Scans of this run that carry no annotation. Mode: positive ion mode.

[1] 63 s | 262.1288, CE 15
107.0509; 40% / 111.0057; 38% / 118.0634; 40% / 120.0838; 42% / 122.9412; 69%
127.9584; 45% / 134.0206; 76% / 136.9326; 98% / 137.0804; 42% / 138.0575; 40%
140.0450; 62% / 145.0676; 58% / 151.9226; 100% / 177.0618; 40% / 202.7684; 45%
237.1861; 47% / 247.1555; 82% / 262.1250; 42%

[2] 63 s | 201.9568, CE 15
102.9460; 64% / 105.0501; 45% / 108.9589; 100% / 109.0250; 66% / 121.0608; 48%
128.0706; 60% / 140.9465; 45% / 158.1321; 70% / 160.0983; 76% / 160.9917; 45%
162.0584; 45% / 186.0773; 48% / 198.8994; 70%

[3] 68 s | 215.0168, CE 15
106.0627; 30% / 107.0487; 52% / 109.0614; 36% / 116.9338; 44% / 117.1116; 31%
118.9228; 100% / 119.0515; 43% / 131.0499; 62% / 135.0299; 33% / 136.0744; 38%
136.9235; 39% / 136.9324; 51% / 139.0041; 52% / 151.0465; 38% / 152.0514; 57%
156.9552; 33% / 170.0425; 36% / 185.9679; 31%

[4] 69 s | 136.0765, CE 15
107.0502; 92% / 117.0164; 78% / 136.0740; 100%

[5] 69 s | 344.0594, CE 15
109.0549; 63% / 118.9217; 100% / 133.9143; 83% / 134.0297; 46% / 138.0147; 44%
150.0226; 46% / 151.9844; 44% / 166.9531; 42% / 170.0440; 92% / 171.0443; 97%
171.8743; 44% / 193.9816; 58% / 197.0400; 54% / 204.0446; 46% / 237.9783; 71%
287.9070; 59% / 302.8936; 44% / 312.9105; 56%

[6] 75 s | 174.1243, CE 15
105.0325; 76% / 132.0472; 31% / 147.0937; 40% / 149.0426; 42% / 157.0959; 33%
174.1255; 100%

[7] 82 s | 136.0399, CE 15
105.9367; 85% / 124.1092; 68% / 129.1090; 100%

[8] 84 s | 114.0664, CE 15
103.2256; 100%

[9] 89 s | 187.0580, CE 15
110.0957; 58% / 122.9434; 53% / 127.0248; 33% / 130.0867; 42% / 132.0775; 49%
139.1716; 53% / 145.0149; 33% / 145.0870; 38% / 147.0943; 69% / 152.9019; 40%
156.0589; 47% / 158.8709; 100% / 170.0614; 44% / 170.0851; 64%

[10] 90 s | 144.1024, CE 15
102.0559; 19% / 103.8594; 14% / 107.1115; 10% / 113.0898; 14% / 117.0569; 21%
118.0682; 24% / 125.0172; 12% / 136.0648; 10% / 136.0845; 18% / 144.1005; 100%

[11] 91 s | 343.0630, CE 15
125.0706; 46% / 141.1042; 53% / 147.9877; 70% / 152.0694; 61% / 166.0899; 70%
167.0378; 81% / 170.0510; 54% / 174.9017; 56% / 175.8731; 51% / 181.0766; 47%
189.8311; 49% / 207.0989; 51% / 221.0008; 47% / 236.8547; 49% / 283.1172; 61%
298.1275; 75% / 304.9626; 49% / 307.0793; 100%

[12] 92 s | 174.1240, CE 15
102.0441; 13% / 104.0443; 26% / 104.0510; 23% / 130.0659; 75% / 132.0459; 100%
134.0601; 12% / 157.0754; 21%

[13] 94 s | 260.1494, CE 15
100.0211; 66% / 100.0484; 84% / 100.0527; 71% / 143.0189; 45% / 161.2020; 45%
162.0925; 66% / 172.9935; 43% / 173.0764; 97% / 175.1012; 49% / 176.0801; 50%
182.0784; 51% / 190.0880; 43% / 197.9811; 41% / 198.0403; 60% / 205.0530; 43%
233.1109; 66% / 260.1456; 100% / 260.1514; 41%

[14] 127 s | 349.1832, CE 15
120.0824; 3% / 127.0427; 1% / 128.0607; 1% / 130.0665; 1% / 132.0639; 1%
145.0298; 1% / 146.0965; 1% / 150.0936; 1% / 159.0768; 1% / 176.0715; 3%
177.0542; 1% / 183.0795; 1% / 185.9984; 1% / 204.0990; 1% / 231.1034; 1%
233.0086; 1% / 331.2219; 1% / 349.1838; 100%

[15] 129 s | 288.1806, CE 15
103.0545; 53% / 108.0449; 63% / 115.0518; 51% / 115.0719; 48% / 121.0281; 48%
129.0703; 65% / 136.0618; 60% / 141.0699; 53% / 144.0430; 54% / 158.0283; 65%
163.1617; 77% / 176.0695; 50% / 181.0889; 100% / 202.0838; 59% / 214.0843; 73%
245.0488; 50% / 270.1136; 51% / 271.0831; 58%

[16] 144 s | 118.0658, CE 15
103.0581; 16% / 118.0650; 100%

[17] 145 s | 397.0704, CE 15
105.0699; 53% / 149.0584; 43% / 159.0928; 49% / 163.1129; 44% / 164.0303; 44%
164.0726; 52% / 181.0138; 50% / 214.1280; 54% / 218.0131; 55% / 218.0817; 44%
220.1030; 100% / 221.0731; 67% / 221.0810; 65% / 221.1264; 45% / 223.0651; 66%
223.1310; 44% / 224.0849; 44% / 225.1129; 43%

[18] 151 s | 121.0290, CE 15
102.9922; 35% / 103.0293; 30% / 108.9791; 35% / 110.8560; 44% / 110.8836; 100%
112.0062; 48% / 112.1027; 59% / 113.9502; 28% / 121.0281; 78%

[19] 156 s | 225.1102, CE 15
108.0868; 56% / 112.9565; 54% / 125.0707; 68% / 138.0549; 70% / 141.9716; 66%
142.9073; 61% / 143.9229; 100% / 154.1626; 61% / 156.0764; 64% / 161.1108; 74%
172.8863; 59% / 179.1138; 95% / 179.1230; 56% / 185.1478; 76% / 193.0557; 58%
212.9165; 93% / 215.8761; 61% / 225.1080; 55%

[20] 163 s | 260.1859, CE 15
103.0548; 93% / 109.1051; 81% / 115.0548; 65% / 119.0828; 53% / 128.0483; 57%
131.0883; 63% / 135.0795; 52% / 136.9325; 44% / 142.0093; 45% / 148.0237; 53%
163.0496; 52% / 173.0425; 100% / 179.0384; 48% / 179.9478; 56% / 199.0777; 44%
219.0649; 95% / 221.1596; 56% / 229.1216; 44%

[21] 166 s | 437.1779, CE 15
131.0458; 26% / 137.0601; 100% / 163.9913; 47% / 177.0553; 33% / 188.0229; 29%
189.0915; 41% / 195.0007; 35% / 203.0728; 50% / 228.1173; 31% / 229.0220; 41%
233.0465; 51% / 245.1146; 34% / 247.1039; 28% / 264.1225; 44% / 291.1127; 40%
310.9151; 29% / 378.1780; 28% / 412.9439; 51%

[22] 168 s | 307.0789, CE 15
141.9728; 5% / 144.9976; 9% / 147.0128; 30% / 147.1634; 4% / 147.9839; 100%
148.0156; 4% / 148.9863; 9% / 162.0009; 6% / 163.0074; 87% / 164.0099; 11%
165.0232; 20% / 165.9964; 7% / 176.9899; 4% / 181.0185; 6% / 182.0816; 4%
226.9662; 19% / 229.0344; 4% / 229.1051; 4%

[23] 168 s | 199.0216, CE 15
105.0298; 59% / 105.0702; 73% / 115.0537; 100% / 116.0569; 46% / 116.9767; 62%
117.0564; 68% / 120.9401; 51% / 128.0630; 59% / 141.0059; 81% / 146.0591; 65%
156.0670; 73% / 156.0939; 68% / 157.1004; 51% / 163.0088; 51% / 163.0509; 53%
173.0684; 81% / 182.0747; 100% / 188.0839; 43%

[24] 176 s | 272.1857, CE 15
111.0827; 23% / 124.0077; 17% / 126.8532; 13% / 128.0632; 18% / 138.9856; 12%
144.1015; 32% / 152.9236; 14% / 158.0755; 18% / 169.0648; 13% / 184.9096; 13%
185.0244; 23% / 185.8886; 13% / 193.9135; 12% / 213.1092; 28% / 213.1147; 13%
222.1264; 13% / 246.8073; 14% / 272.1863; 100%

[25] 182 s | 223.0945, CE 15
105.0709; 70% / 106.0740; 45% / 107.0495; 66% / 115.0539; 79% / 115.0574; 40%
117.0023; 38% / 121.9898; 68% / 123.0834; 50% / 130.0623; 45% / 132.9037; 100%
135.0134; 43% / 135.0280; 46% / 139.0624; 70% / 163.1140; 48% / 181.0538; 66%
184.9892; 43% / 195.0906; 39% / 207.0961; 73%

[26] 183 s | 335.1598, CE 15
105.0724; 55% / 115.0557; 64% / 121.0877; 53% / 128.0632; 100% / 143.0372; 58%
145.1018; 68% / 154.1340; 57% / 159.0514; 49% / 181.0597; 72% / 185.1002; 87%
204.9579; 55% / 205.9896; 83% / 209.0474; 55% / 230.0819; 79% / 231.8645; 62%
240.9790; 58% / 245.1222; 58% / 261.1158; 87%

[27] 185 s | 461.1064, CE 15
208.0753; 14% / 223.0096; 10% / 231.0689; 13% / 235.0984; 8% / 241.1983; 13%
262.0416; 14% / 269.1902; 12% / 271.2054; 8% / 285.0625; 10% / 285.0706; 34%
286.0817; 16% / 287.0838; 14% / 287.1255; 100% / 288.1282; 10% / 291.2917; 9%
293.9849; 8% / 377.1246; 15% / 461.1043; 20%

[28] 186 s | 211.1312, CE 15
101.9414; 29% / 108.0142; 100% / 113.9609; 41% / 115.0567; 51% / 118.9828; 37%
129.0692; 55% / 131.0502; 39% / 138.0574; 31% / 138.9624; 67% / 139.0541; 33%
141.0681; 31% / 153.0679; 75% / 153.0747; 33% / 157.1009; 98% / 165.0717; 73%
166.1920; 71% / 183.1037; 73% / 194.1180; 55%

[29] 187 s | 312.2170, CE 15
105.0689; 92% / 125.9781; 87% / 138.1319; 77% / 141.0719; 67% / 141.8765; 94%
149.0614; 73% / 154.1612; 62% / 155.0190; 62% / 161.0504; 62% / 189.0210; 98%
189.9604; 96% / 208.0599; 65% / 211.8710; 75% / 229.0356; 96% / 250.0849; 100%
254.9065; 85% / 270.2937; 94% / 293.7943; 67%

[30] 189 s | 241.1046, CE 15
102.9815; 57% / 109.1014; 55% / 112.9002; 79% / 114.9491; 38% / 115.0579; 49%
117.0718; 43% / 128.0613; 64% / 136.9348; 43% / 144.0843; 70% / 153.0750; 89%
167.0869; 100% / 181.0655; 62% / 184.0719; 51% / 187.0878; 43% / 196.0748; 47%
198.1275; 40% / 225.0836; 47% / 226.0529; 92%

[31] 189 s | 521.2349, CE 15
133.1031; 100% / 151.0875; 83% / 169.1003; 81% / 180.8919; 71% / 181.1021; 83%
215.0173; 60% / 274.9979; 96% / 319.6747; 88% / 321.0711; 65% / 330.0771; 60%
331.9595; 83% / 344.8390; 65% / 345.1555; 92% / 363.0800; 73% / 368.4247; 75%
379.1175; 65% / 471.6539; 69% / 507.2185; 62%

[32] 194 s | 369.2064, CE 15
123.0455; 31% / 136.9939; 49% / 176.0686; 30% / 184.0732; 30% / 193.0482; 36%
225.1229; 29% / 246.0802; 48% / 249.0491; 29% / 253.1042; 29% / 254.1064; 52%
264.8757; 30% / 268.0116; 42% / 288.9328; 36% / 309.1448; 35% / 318.8927; 30%
322.0529; 37% / 323.1500; 30% / 369.2057; 100%

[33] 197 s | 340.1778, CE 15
109.0798; 28% / 122.0631; 21% / 128.0672; 25% / 131.0733; 27% / 137.0254; 23%
138.0782; 42% / 159.0079; 21% / 167.1169; 100% / 168.1215; 23% / 177.0407; 28%
192.1405; 24% / 198.0302; 50% / 206.1248; 37% / 216.0147; 23% / 227.0672; 31%
232.9869; 32% / 240.0976; 21% / 289.7521; 25%

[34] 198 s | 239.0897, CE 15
122.0071; 43% / 133.9829; 71% / 142.0692; 42% / 148.0014; 41% / 150.0550; 45%
151.0424; 57% / 151.0541; 100% / 152.0599; 39% / 156.0092; 39% / 156.0351; 59%
156.8894; 39% / 156.8983; 62% / 168.9940; 71% / 174.0389; 43% / 181.0607; 41%
190.7942; 36% / 190.8476; 39% / 211.1477; 59%

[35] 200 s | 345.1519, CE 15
130.0641; 9% / 135.0829; 15% / 143.0710; 6% / 159.9978; 15% / 184.0982; 7%
186.1379; 7% / 187.0447; 13% / 197.0508; 6% / 203.0338; 8% / 204.0366; 9%
217.2342; 8% / 243.0321; 7% / 250.3026; 9% / 272.1271; 7% / 272.9859; 8%
273.0628; 8% / 285.0176; 10% / 345.1512; 100%

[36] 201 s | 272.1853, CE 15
129.0184; 12% / 145.1010; 14% / 158.9960; 11% / 167.0630; 13% / 173.9274; 16%
176.9637; 100% / 192.9763; 20% / 192.9896; 11% / 194.9713; 16% / 194.9775; 14%
200.9180; 12% / 201.0964; 15% / 208.9491; 14% / 209.9961; 16% / 213.1019; 11%
220.1691; 15% / 256.0750; 11% / 257.1782; 14%

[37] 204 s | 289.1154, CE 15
115.0545; 100% / 116.9826; 14% / 121.0774; 24% / 132.0507; 14% / 137.0586; 25%
143.0496; 69% / 146.0370; 15% / 149.1610; 18% / 156.1865; 14% / 159.1163; 20%
161.0601; 23% / 186.9899; 14% / 189.8692; 19% / 190.1778; 16% / 203.0700; 59%
205.0211; 18% / 229.8570; 26% / 289.1189; 25%

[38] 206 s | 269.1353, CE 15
104.9996; 93% / 111.0790; 44% / 128.0609; 50% / 131.0857; 55% / 141.0721; 61%
145.1042; 44% / 148.0040; 56% / 156.0673; 43% / 164.0793; 52% / 169.0641; 41%
169.1067; 46% / 186.9949; 81% / 190.0845; 100% / 192.9137; 56% / 208.9744; 74%
209.2175; 44% / 231.0925; 87% / 263.8625; 48%

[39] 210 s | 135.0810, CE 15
107.0508; 100%

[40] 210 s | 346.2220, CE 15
101.0626; 22% / 109.0479; 24% / 115.0418; 26% / 116.0420; 22% / 121.1020; 100%
133.9721; 23% / 136.9899; 27% / 139.0060; 41% / 145.1050; 37% / 179.0358; 23%
185.1109; 25% / 192.9116; 23% / 263.1583; 37% / 287.0021; 25% / 288.8718; 25%
304.2339; 22% / 346.2169; 42% / 346.2265; 55%

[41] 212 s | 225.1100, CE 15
102.0948; 51% / 105.1060; 46% / 115.0554; 89% / 124.0073; 95% / 132.0910; 65%
138.0778; 100% / 153.1018; 70% / 163.1941; 61% / 163.2070; 54% / 164.0047; 68%
177.8594; 67% / 183.0234; 46% / 192.9502; 51% / 195.0140; 51% / 197.7961; 70%
198.0790; 49% / 208.9511; 51% / 213.9706; 74%

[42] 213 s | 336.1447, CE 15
103.0523; 64% / 108.0813; 76% / 116.0030; 71% / 149.0562; 100% / 149.9784; 53%
173.9433; 60% / 185.1317; 64% / 187.0040; 60% / 192.0275; 64% / 194.0855; 67%
207.8828; 62% / 212.0983; 78% / 243.1720; 58% / 263.3261; 62% / 279.0937; 69%
289.1561; 98% / 302.0648; 87% / 329.8174; 76%

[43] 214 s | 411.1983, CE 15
115.0047; 54% / 149.0223; 66% / 152.0903; 69% / 213.0318; 46% / 217.1184; 46%
237.0525; 80% / 238.0861; 54% / 245.0484; 45% / 253.1221; 57% / 265.0855; 49%
315.9645; 49% / 321.1639; 52% / 323.0396; 100% / 325.9878; 45% / 328.9700; 51%
338.9627; 62% / 372.1868; 51% / 379.6920; 45%

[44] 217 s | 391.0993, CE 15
103.0558; 34% / 119.9767; 24% / 120.0805; 100% / 123.0648; 33% / 149.0221; 26%
151.0777; 30% / 155.0187; 27% / 169.0809; 29% / 170.0621; 24% / 175.9906; 29%
184.0480; 24% / 200.0886; 28% / 213.8335; 39% / 215.0686; 22% / 234.1482; 24%
240.0258; 26% / 246.0618; 26% / 303.1826; 28%

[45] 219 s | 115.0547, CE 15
115.0557; 100%

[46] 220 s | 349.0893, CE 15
112.1246; 55% / 149.0616; 52% / 176.0279; 51% / 179.0093; 61% / 184.0124; 52%
187.7821; 64% / 197.2515; 50% / 221.9944; 55% / 239.9263; 83% / 257.3051; 56%
265.1496; 61% / 274.8426; 61% / 292.0346; 61% / 296.3317; 100% / 298.2540; 52%
300.0400; 58% / 304.2230; 59% / 314.6901; 59%

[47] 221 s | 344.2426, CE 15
105.0727; 13% / 112.8396; 7% / 123.1175; 18% / 124.1219; 19% / 137.1319; 9%
140.9486; 7% / 154.9918; 16% / 157.9973; 8% / 165.0533; 8% / 180.0881; 9%
197.9781; 8% / 204.8343; 7% / 211.0733; 8% / 241.0388; 8% / 247.0654; 9%
257.0939; 9% / 327.0862; 10% / 344.2454; 100%

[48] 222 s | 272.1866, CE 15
104.0578; 49% / 109.1014; 61% / 110.9756; 58% / 128.0528; 88% / 129.0716; 70%
132.9048; 100% / 144.9903; 88% / 150.9159; 81% / 184.9431; 53% / 185.1055; 47%
192.1785; 49% / 211.0872; 44% / 215.0206; 52% / 229.1377; 51% / 232.8738; 61%
245.9962; 68% / 249.0798; 60% / 255.0698; 56%

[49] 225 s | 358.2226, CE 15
106.0717; 41% / 106.0895; 44% / 153.0101; 38% / 161.0947; 44% / 169.0491; 51%
179.1063; 51% / 180.9583; 37% / 199.9620; 46% / 201.0517; 37% / 231.0489; 48%
232.0915; 58% / 235.1286; 57% / 243.9734; 37% / 271.1009; 37% / 318.8947; 37%
336.0935; 50% / 358.2180; 61% / 358.2241; 100%

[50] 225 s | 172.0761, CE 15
112.9556; 100% / 112.9596; 34% / 116.9080; 35% / 117.0544; 96% / 118.0674; 61%
128.0601; 94% / 132.0860; 47% / 143.0842; 42% / 144.0822; 96% / 150.9996; 68%
159.0811; 59%

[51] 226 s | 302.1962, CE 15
121.0895; 52% / 144.1053; 47% / 157.8380; 46% / 168.0727; 54% / 180.0998; 57%
184.0746; 66% / 186.0578; 66% / 189.9839; 57% / 197.0000; 48% / 197.0798; 46%
200.9874; 46% / 209.0598; 97% / 212.0723; 54% / 215.0975; 52% / 230.0399; 100%
242.8954; 56% / 244.0317; 49% / 268.0277; 57%

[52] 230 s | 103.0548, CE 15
100.0345; 25% / 103.0548; 100%

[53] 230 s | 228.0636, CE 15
105.0703; 47% / 109.9702; 56% / 135.0771; 84% / 136.9928; 75% / 138.1740; 38%
142.0813; 100% / 143.9768; 82% / 144.0926; 31% / 147.9484; 60% / 149.9072; 31%
159.9964; 93% / 161.0947; 80% / 184.9427; 27% / 185.9923; 35% / 187.0041; 51%
214.1020; 33%

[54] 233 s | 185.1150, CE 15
107.0103; 38% / 115.0527; 69% / 128.0640; 67% / 132.0569; 29% / 141.0716; 33%
143.0845; 100% / 145.0888; 54% / 159.1176; 29% / 165.0570; 83%

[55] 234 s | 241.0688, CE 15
103.0558; 20% / 119.9532; 15% / 128.0656; 25% / 129.0492; 15% / 130.0702; 18%
134.9763; 16% / 135.0917; 18% / 135.9980; 15% / 136.9298; 25% / 145.0765; 27%
154.0194; 26% / 159.1237; 14% / 170.0703; 23% / 172.0871; 100% / 185.1319; 15%
188.0696; 26% / 197.0852; 22% / 200.1099; 18%

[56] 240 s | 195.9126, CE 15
111.0764; 22% / 119.0564; 46% / 120.8350; 28% / 122.1379; 25% / 122.9428; 39%
135.9607; 35% / 141.8509; 100% / 144.9704; 26% / 145.9363; 28% / 152.1273; 25%
157.0768; 41% / 160.0121; 24% / 164.9878; 34% / 178.8492; 26% / 180.0965; 35%
183.0404; 38% / 187.8509; 31% / 193.2330; 29%

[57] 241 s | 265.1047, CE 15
105.0690; 43% / 117.0581; 77% / 119.9642; 39% / 135.0465; 45% / 136.0745; 37%
145.9148; 37% / 147.0447; 50% / 151.9202; 59% / 151.9249; 100% / 153.0230; 83%
169.9337; 74% / 189.0901; 52% / 193.1265; 58% / 205.2225; 39% / 208.0745; 62%
218.0742; 94% / 223.0749; 57% / 231.0834; 58%

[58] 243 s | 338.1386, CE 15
124.1175; 38% / 134.0192; 45% / 139.0433; 72% / 148.9017; 36% / 166.9563; 41%
178.1854; 43% / 184.0942; 37% / 230.9388; 53% / 235.1068; 38% / 236.1216; 37%
260.7745; 42% / 267.0341; 36% / 269.8774; 55% / 296.6985; 40% / 305.3669; 48%
310.8550; 48% / 332.8905; 39% / 338.1395; 100%

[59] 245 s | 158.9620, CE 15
115.0536; 100% / 118.0421; 40% / 131.0508; 28% / 133.0671; 57%

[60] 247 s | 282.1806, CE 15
108.9611; 18% / 109.9820; 100% / 113.9772; 89% / 121.0271; 26% / 122.9735; 20%
127.9924; 76% / 133.0651; 19% / 138.0534; 18% / 146.9904; 16% / 155.9875; 64%
155.9924; 19% / 162.9827; 16% / 165.0246; 17% / 165.0411; 20% / 198.0370; 15%
203.1554; 26% / 225.0178; 28% / 225.1321; 16%

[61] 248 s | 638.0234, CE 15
117.0670; 30% / 145.0610; 74% / 159.1159; 26% / 175.1200; 30% / 183.1491; 36%
199.0712; 30% / 214.0822; 100% / 232.0917; 46% / 259.1400; 26% / 313.1523; 43%
486.3024; 58% / 517.1523; 26% / 543.3191; 64% / 543.3297; 31% / 613.3679; 32%
613.8695; 31% / 632.3583; 34% / 638.0192; 36%

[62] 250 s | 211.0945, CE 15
111.0564; 100% / 117.0616; 56% / 127.0560; 82% / 128.0632; 64% / 130.9633; 44%
132.9040; 51% / 133.0361; 64% / 141.9583; 42% / 145.1427; 36% / 151.9037; 58%
152.0590; 38%

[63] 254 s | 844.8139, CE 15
145.1045; 43% / 263.1428; 58% / 280.9629; 43% / 297.1108; 92% / 310.8104; 36%
349.0952; 100% / 401.7445; 38% / 460.6819; 74% / 505.6849; 36% / 567.3828; 53%
595.4101; 42% / 600.0616; 43% / 605.2764; 66% / 662.4302; 74% / 675.3630; 91%
687.9514; 64% / 698.7617; 64% / 757.3350; 57%

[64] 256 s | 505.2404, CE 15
137.9719; 4% / 173.1316; 4% / 185.0403; 9% / 185.0455; 13% / 217.1240; 4%
275.2029; 4% / 276.0183; 4% / 290.1600; 6% / 294.8274; 4% / 329.1032; 5%
343.1942; 4% / 345.1987; 4% / 377.1103; 4% / 393.1560; 4% / 402.6623; 6%
425.0921; 4% / 499.0877; 4% / 505.2408; 100%

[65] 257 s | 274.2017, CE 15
103.0576; 48% / 117.0686; 40% / 130.0658; 48% / 131.0533; 47% / 131.0707; 35%
132.0785; 48% / 132.9000; 43% / 145.0649; 40% / 152.9032; 61% / 165.8002; 39%
167.9183; 100% / 193.0535; 42% / 197.0973; 44% / 198.0936; 45% / 198.9733; 45%
210.0954; 100% / 221.8138; 55% / 231.1124; 53%

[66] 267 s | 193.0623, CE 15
105.0696; 100% / 107.0494; 32% / 109.0278; 24% / 111.0539; 22% / 113.9656; 20%
115.0535; 26% / 120.0441; 50% / 123.0802; 26% / 134.9460; 20% / 135.0418; 26%
136.0539; 62% / 138.0651; 24% / 139.0671; 33% / 151.0756; 20% / 164.0484; 39%
169.0926; 27% / 179.0873; 35% / 181.0488; 18%

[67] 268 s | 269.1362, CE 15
119.0533; 79% / 131.0877; 47% / 139.8557; 43% / 148.1867; 48% / 157.1030; 52%
165.1590; 43% / 165.1724; 43% / 168.9568; 72% / 178.0755; 88% / 187.9912; 62%
189.0272; 53% / 192.8119; 62% / 193.1769; 50% / 198.0268; 100% / 206.0183; 45%
240.0708; 76% / 262.1403; 60% / 262.9157; 57%

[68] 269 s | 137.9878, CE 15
121.0759; 100%

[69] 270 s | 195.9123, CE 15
106.9854; 28% / 111.0416; 66% / 115.9632; 46% / 117.9345; 25% / 120.9546; 41%
130.0656; 91% / 150.0929; 100% / 154.0620; 41%

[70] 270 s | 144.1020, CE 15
101.9572; 47% / 119.0848; 47% / 129.0661; 49% / 144.1024; 100%

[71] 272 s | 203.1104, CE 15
102.9420; 81% / 105.0711; 53% / 115.0544; 77% / 120.9563; 72% / 132.9007; 35%
135.9698; 46% / 153.0219; 44% / 157.0660; 47% / 160.1336; 58% / 162.0249; 44%
164.0221; 91% / 179.9848; 53% / 185.0058; 63% / 194.0143; 100%

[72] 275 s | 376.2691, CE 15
110.0756; 75% / 115.0543; 42% / 138.9724; 100% / 165.0701; 62% / 182.9354; 66%
189.1319; 43% / 201.1661; 66% / 216.9575; 60% / 225.0714; 70% / 247.1520; 58%
249.0373; 60% / 256.0402; 55% / 259.9705; 72% / 260.2541; 75% / 274.9614; 62%
285.1120; 70% / 335.0358; 62% / 339.0471; 45%

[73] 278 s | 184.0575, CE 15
101.9321; 75% / 115.0555; 100% / 117.0559; 68% / 128.0523; 68% / 169.0682; 49%

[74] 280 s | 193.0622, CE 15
107.0486; 100% / 110.0727; 33% / 111.0430; 37% / 112.9111; 49% / 115.0577; 43%
126.0062; 34% / 126.8589; 76% / 130.8431; 57% / 131.0752; 30% / 135.0489; 45%
136.0539; 33% / 142.1237; 31% / 147.1066; 51% / 147.9006; 55% / 159.9041; 40%
163.9833; 31% / 178.0909; 42% / 183.9895; 42%

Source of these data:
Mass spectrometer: Waters SYNAPT G2-S
